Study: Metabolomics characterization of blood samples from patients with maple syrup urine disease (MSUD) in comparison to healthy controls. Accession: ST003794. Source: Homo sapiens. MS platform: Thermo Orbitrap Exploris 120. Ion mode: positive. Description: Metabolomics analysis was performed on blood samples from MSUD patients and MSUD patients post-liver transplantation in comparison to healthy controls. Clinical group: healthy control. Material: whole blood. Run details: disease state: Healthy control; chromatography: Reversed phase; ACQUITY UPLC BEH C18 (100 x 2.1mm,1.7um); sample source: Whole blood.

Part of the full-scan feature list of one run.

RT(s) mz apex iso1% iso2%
217 731.6076 5.9e5 52 -
217 772.5854 5.9e5 58 -
217 504.3072 5.8e5 - -
217 840.5737 5.7e5 43 -
217 824.5799 5.7e5 44 -
217 508.3763 5.6e5 - -
217 738.5057 5.5e5 46 -
217 816.5739 5.2e5 36 -
217 825.6489 5.0e5 - -
217 732.5205 4.8e5 - -
217 816.5386 4.7e5 - -
217 861.6695 4.6e5 - -
217 711.5419 4.5e5 47 -
217 800.5448 4.4e5 47 -
217 464.3137 4.2e5 - -
217 794.6059 4.2e5 52 -
217 818.5551 4.2e5 - -
217 845.6753 4.0e5 - -
217 706.5388 4.0e5 42 -
217 751.5730 4.0e5 - -
217 793.5419 4.0e5 - -
217 86.9526 3.9e5 - -
217 833.6520 3.8e5 33 -
217 650.4398 3.8e5 - -
217 87.4007 3.8e5 - -
217 762.5050 3.7e5 - -
217 614.3412 3.7e5 - -
217 822.5639 3.7e5 63 -
217 788.5423 3.6e5 43 71
217 865.6411 3.6e5 - -
217 678.4707 3.5e5 - -
217 794.5692 3.5e5 78 -
217 746.6069 3.5e5 46 -
217 78.2870 3.5e5 - -
217 802.5615 3.4e5 - -
217 744.5905 3.4e5 66 -
217 856.5679 3.3e5 - -
217 742.5744 3.3e5 50 -
217 814.5231 3.3e5 - -
217 440.3135 3.2e5 - -
217 673.5284 3.2e5 - -
217 717.5910 3.1e5 - -
217 798.5267 3.1e5 - -
217 580.3611 3.0e5 - -
217 757.6224 2.9e5 50 -
217 86.7285 2.8e5 - -
217 814.5606 2.8e5 54 -
217 84.6215 2.8e5 - -
217 214.2278 2.8e5 - -
217 849.6460 2.8e5 - -
217 860.6022 2.7e5 - -
217 854.5521 2.7e5 - -
217 184.0734 2.6e5 - -
217 504.3430 2.5e5 - -
217 782.0613 2.5e5 - -
217 622.4084 2.4e5 - -
217 826.5966 2.4e5 - -
217 87.1767 2.4e5 - -
217 772.5120 2.4e5 - -
217 730.5394 2.4e5 - -
217 766.5752 2.3e5 - -
217 801.6488 2.2e5 - -
217 647.5126 2.2e5 - -
217 796.6218 2.1e5 - -
217 835.6670 2.0e5 - -
217 636.4236 1.8e5 - -
217 690.5076 1.7e5 - -
217 867.6568 1.7e5 - -
217 772.6218 1.7e5 - -
217 882.5839 1.6e5 - -
217 87.5122 1.5e5 - -
217 87.0642 1.5e5 - -
217 754.0602 1.3e5 146 -
217 770.0620 1.3e5 - -
218 808.5847 1.4e6 56 -
218 624.3512 8.8e5 28 -
218 520.3399 8.7e5 35 -
218 544.3378 7.4e5 35 -
218 772.5491 6.8e5 56 35
218 796.5471 6.7e5 51 -
218 858.5839 6.5e5 61 -
218 652.3826 6.5e5 - -
218 530.3242 5.3e5 - -
218 832.5841 5.0e5 63 95
218 478.2930 4.3e5 - -
218 860.5291 3.5e5 - -
218 876.5238 3.2e5 - -
218 851.6626 3.0e5 - -
218 610.3353 2.9e5 - -
218 367.9913 2.9e5 - -
218 796.5255 2.7e5 50 -
218 842.5904 2.6e5 - -
218 342.2779 2.5e5 - -
218 894.5342 2.3e5 - -
218 838.5590 2.2e5 - -
218 794.5307 2.1e5 - -
218 835.6046 1.8e5 - -
218 596.3567 1.6e5 - -
218 916.5193 1.4e5 - -
218 700.4537 1.2e5 - -
